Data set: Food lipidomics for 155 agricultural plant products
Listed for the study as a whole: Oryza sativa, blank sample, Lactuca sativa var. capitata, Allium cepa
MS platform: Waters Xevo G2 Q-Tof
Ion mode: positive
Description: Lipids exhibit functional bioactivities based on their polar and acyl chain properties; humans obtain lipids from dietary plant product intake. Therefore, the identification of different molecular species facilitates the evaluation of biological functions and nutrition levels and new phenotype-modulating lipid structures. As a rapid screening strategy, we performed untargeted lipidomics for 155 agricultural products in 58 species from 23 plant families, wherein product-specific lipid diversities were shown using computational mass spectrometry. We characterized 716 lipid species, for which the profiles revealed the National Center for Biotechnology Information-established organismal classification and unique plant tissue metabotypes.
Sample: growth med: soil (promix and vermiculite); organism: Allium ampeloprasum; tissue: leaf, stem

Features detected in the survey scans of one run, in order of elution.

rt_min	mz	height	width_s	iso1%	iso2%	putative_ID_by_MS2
3.45	411.3040	1.9e3	6	-	-
3.45	219.1741	1.8e3	8	-	-
3.45	413.7957	1.8e3	12	-	-
3.45	333.2578	1.5e3	4	-	-
3.48	834.5431	1.1e5	6	49	-
3.48	567.4199	1.6e4	8	-	-
3.48	784.5510	1.2e4	7	51	-
3.48	585.4294	1.2e4	8	53	-
3.48	740.5247	8.0e3	9	-	-
3.48	837.5464	6.2e3	6	-	-
3.48	322.2672	4.5e3	10	-	-
3.48	724.4942	2.9e3	9	-	-
3.48	953.5757	2.8e3	18	-	-
3.48	549.4139	2.4e3	14	-	-
3.51	954.6203	1.2e6	6	54	17
3.51	613.4837	5.3e4	6	-	-
3.51	776.5436	7.2e3	6	-	-
3.51	757.5252	3.0e3	11	72	-
3.55	760.5150	1.7e5	8	47	-
3.55	743.4884	8.9e4	11	-	-
3.55	572.4767	4.8e4	8	-	-
3.55	850.5524	9.8e3	6	-	-
3.55	833.5225	8.8e3	6	-	-
3.55	876.5679	3.3e3	10	-	-
3.55	377.2861	2.0e3	6	-	-
3.58	930.6183	3.3e4	6	-	-
3.58	1488.9947	4.9e3	8	-	-
3.58	824.5386	4.6e3	12	-	-
3.58	1522.0237	4.1e3	4	-	-
3.58	851.3895	2.3e3	10	-	-
3.62	762.5295	2.3e5	8	47	13	PG 34:3, C40H73O10P [M+NH4]+
3.62	778.5413	2.2e5	8	49	-	C44H76NO8P [M+H]+
3.62	573.4885	1.8e5	13	40	-
3.62	745.5037	1.3e5	8	46	-	C40H73O10P [M+H]+
3.62	736.4970	9.1e3	8	-	-
3.62	803.5598	6.0e3	10	-	-
3.62	1525.0532	5.5e3	10	-	-
3.65	599.5004	5.2e3	9	-	-
3.65	789.5533	3.1e3	7	-	-
3.65	791.5499	2.4e3	15	-	-
3.69	956.6347	2.0e5	7	59	20
3.69	551.4250	6.8e4	9	41	10
3.69	835.5361	5.1e4	7	-	-
3.69	836.5448	4.4e4	11	-	-
3.69	568.4275	2.5e4	9	46	-
3.69	766.5472	1.4e4	15	-	-
3.69	755.5427	1.1e4	9	-	-
3.69	700.4975	4.7e3	15	-	-
3.69	838.5792	3.2e3	28	-	-
3.69	777.5564	2.6e3	13	-	-
3.69	533.4142	1.7e3	7	-	-
3.76	792.5626	2.7e6	9	49	14
3.76	613.4832	3.6e5	9	41	-	C39H64O5 [M+H]+
3.76	775.5378	3.7e4	9	50	15
3.76	335.2577	3.2e4	6	23	-
3.76	337.2744	8.0e3	11	-	-
3.80	780.5538	3.9e5	11	49	-	C44H78NO8P [M+H]+
3.80	764.5429	9.4e4	6	48	-	PG 34:2, C40H75O10P [M+NH4]+
3.80	575.5034	8.4e4	11	41	-
3.80	747.5171	5.6e4	13	47	-
3.80	1539.0708	3.0e4	11	-	-
3.80	812.5549	1.8e4	13	-	-
3.80	833.5858	1.4e4	11	-	-
3.80	1528.0709	9.5e3	6	58	-
3.80	1495.0319	5.8e3	8	-	-
3.84	730.5380	1.1e4	11	51	-
3.84	1491.0489	7.3e3	13	-	-
3.84	702.5060	5.3e3	11	37	-
3.84	688.4883	2.7e3	22	-	-
3.84	1504.0598	1.7e3	9	-	-
3.87	932.6318	5.6e5	6	51	17
3.87	768.5614	4.5e4	9	53	18
3.87	591.4986	3.2e4	6	-	-
3.87	549.4888	1.7e4	11	-	-
3.87	728.5213	1.6e4	9	46	-
3.87	721.5004	7.5e3	9	-	-
3.87	698.5531	4.1e3	13	-	-
3.87	599.5037	3.4e3	9	-	-
3.87	937.5869	2.8e3	11	-	-
3.87	1467.0417	2.5e3	9	-	-
3.87	574.4969	2.0e3	13	-	-
3.90	429.3772	2.9e3	20	-	-
3.90	425.7982	2.5e3	7	52	-
3.90	850.5975	1.6e3	33	-	-
3.95	756.5522	6.0e5	9	46	-	C42H78NO8P [M+H]+
3.95	551.5026	3.5e4	9	37	-
3.95	1538.1158	3.1e4	7	-	-
3.95	1505.0824	8.8e3	9	-	-
3.95	1562.1241	2.6e3	9	-	-
3.95	1514.0758	1.8e3	17	-	-
3.95	1535.1052	1.7e3	9	-	-
3.98	782.5672	1.7e6	11	46	13
3.98	794.5758	3.8e5	9	48	15
3.98	714.5056	9.2e4	9	46	10	PE 34:3, C39H72NO8P [M+H]+
3.98	615.4972	5.7e4	9	-	-
3.98	1564.1276	4.6e4	6	94	41
3.98	1496.0716	1.8e4	9	93	41
3.98	1559.1106	1.1e4	11	100	-
3.98	744.5521	8.1e3	11	50	-
3.98	1454.0263	4.6e3	15	-	-
3.98	1573.1201	4.4e3	11	-	-
3.98	337.2710	3.6e3	13	-	-
3.98	756.4412	2.6e3	13	-	-
3.98	1568.1367	1.6e3	6	-	-
4.02	740.5214	2.3e5	6	48	13	PE 36:4, C41H74NO8P [M+H]+
4.02	577.5177	2.4e4	8	42	-
4.02	1522.0822	2.4e4	15	-	-
4.02	766.5559	2.2e4	8	42	-
4.02	704.5216	1.9e4	8	27	-
4.02	1480.0414	1.2e4	6	-	-
4.02	1469.0574	1.1e4	8	99	54
4.02	749.5292	1.1e4	8	45	-
4.02	1524.0927	9.8e3	11	-	-
4.02	946.6395	6.2e3	6	-	-
4.02	1531.0900	5.4e3	6	-	-
4.02	840.6219	4.9e3	13	51	-
4.02	687.4956	3.9e3	8	-	-
4.05	934.6448	1.3e5	8	58	18
4.05	593.5107	4.1e3	6	-	-
4.09	732.5524	2.3e4	13	42	-
4.09	808.5838	1.3e4	9	52	-
4.09	322.2668	4.2e3	13	-	-
4.09	730.5451	2.9e3	17	51	-
4.12	1541.1381	9.9e3	7	-	-
4.12	1514.1208	2.5e3	9	103	-
4.16	758.5685	1.8e6	11	45	12	PC 34:2, C42H80NO8P [M+H]+
4.16	770.5760	1.1e5	9	48	-
4.16	1516.1330	7.4e4	7	87	43
4.16	575.5090	5.6e3	11	-	-
4.16	816.6209	3.5e3	17	54	-
4.16	758.7940	2.4e3	11	-	-
4.16	1498.0948	2.2e3	19	-	-
4.20	716.5219	5.0e5	9	43	12	PE 34:2, C39H74NO8P [M+H]+
4.20	796.5934	2.0e5	9	54	15
4.20	960.6637	7.0e4	9	54	17
4.20	1474.0868	5.8e4	11	-	-
4.20	617.5136	2.9e4	11	-	-
4.20	1495.0880	1.4e4	9	89	-
4.20	758.4784	1.1e4	13	-	-
4.20	1477.0968	7.9e3	7	-	-
4.20	919.5621	4.9e3	13	-	-
4.20	1537.1106	2.9e3	13	-	-
4.23	1542.1503	1.4e4	10	100	40
4.23	1501.1081	1.0e4	6	50	-
4.23	920.5738	4.7e3	6	-	-
4.27	784.5844	4.1e5	10	48	14
4.27	742.5377	3.0e4	10	46	13	PE 36:3, C41H76NO8P [M+H]+
4.27	1568.1667	5.7e3	6	87	-
4.30	579.5313	1.0e4	8	-	-
4.30	923.5144	3.2e3	11	68	-
4.30	925.5313	2.1e3	11	37	-
4.30	613.4821	2.1e3	9	-	-
4.30	747.5651	1.6e3	11	-	-
4.30	843.6380	1.5e3	8	-	-
4.33	430.3791	3.4e4	7	-	-
4.33	429.3719	1.6e4	7	-	-
4.33	794.5718	3.2e3	9	-	-
4.33	746.5724	1.9e3	21	-	-
4.33	1526.1152	1.8e3	11	-	-
4.33	748.5860	1.7e3	8	-	-
4.37	772.5912	8.3e4	7	50	9
4.37	810.6008	5.2e4	9	51	16	PC 38:4, C46H84NO8P [M+H]+
4.37	313.2723	4.6e3	7	-	-
4.37	735.5721	4.5e3	9	-	-
4.37	337.2693	3.0e3	15	-	-
4.37	437.4347	2.2e3	11	-	-
4.41	963.6822	7.7e3	7	-	-
4.44	840.6352	1.6e3	10	24	-
4.48	907.5196	4.2e5	8	73	40
4.48	718.5372	1.1e4	11	43	12	PE 34:1, C39H76NO8P [M+H]+
4.48	906.5099	9.1e3	12	-	-
4.51	760.5822	1.7e5	12	49	13	PC 34:1, C42H82NO8P [M+H]+
4.55	798.6069	5.4e4	12	49	15
4.55	632.5231	4.0e4	6	44	-	DG 36:5, C39H66O5 [M+NH4]+
4.55	619.5269	8.6e3	8	35	-
4.55	615.4982	4.9e3	8	-	-
4.61	744.5512	2.9e4	7	47	-
4.63	786.5982	1.9e5	10	51	14	PC 36:2, C44H84NO8P [M+H]+
4.63	808.5781	1.5e3	14	49	-
4.66	537.5340	1.4e4	9	-	-
4.66	770.5688	3.9e3	9	-	-
4.66	775.6094	3.1e3	6	57	-
4.66	451.4504	2.3e3	14	-	-
4.68	812.6150	2.4e4	17	56	-	PC 38:3, C46H86NO8P [M+H]+
4.72	907.5207	4.3e4	7	74	45
4.72	449.4691	9.0e3	7	-	-
4.72	905.5764	2.9e3	5	-	-
4.72	749.6132	1.5e3	18	26	-
4.78	465.4654	1.2e5	10	39	6
4.78	608.5232	6.0e4	8	41	-
4.78	523.5193	1.4e4	9	45	-
4.78	591.4970	7.6e3	8	48	-
4.78	801.6260	4.0e3	8	34	-
4.78	313.2711	2.5e3	6	-	-
4.78	573.4839	2.3e3	10	38	-
4.78	335.2566	2.2e3	8	-	-
4.81	634.5396	1.2e5	9	43	10
4.81	482.4924	3.8e4	11	37	-
4.81	816.6540	2.9e4	7	51	17
4.81	617.5130	1.3e4	7	40	-
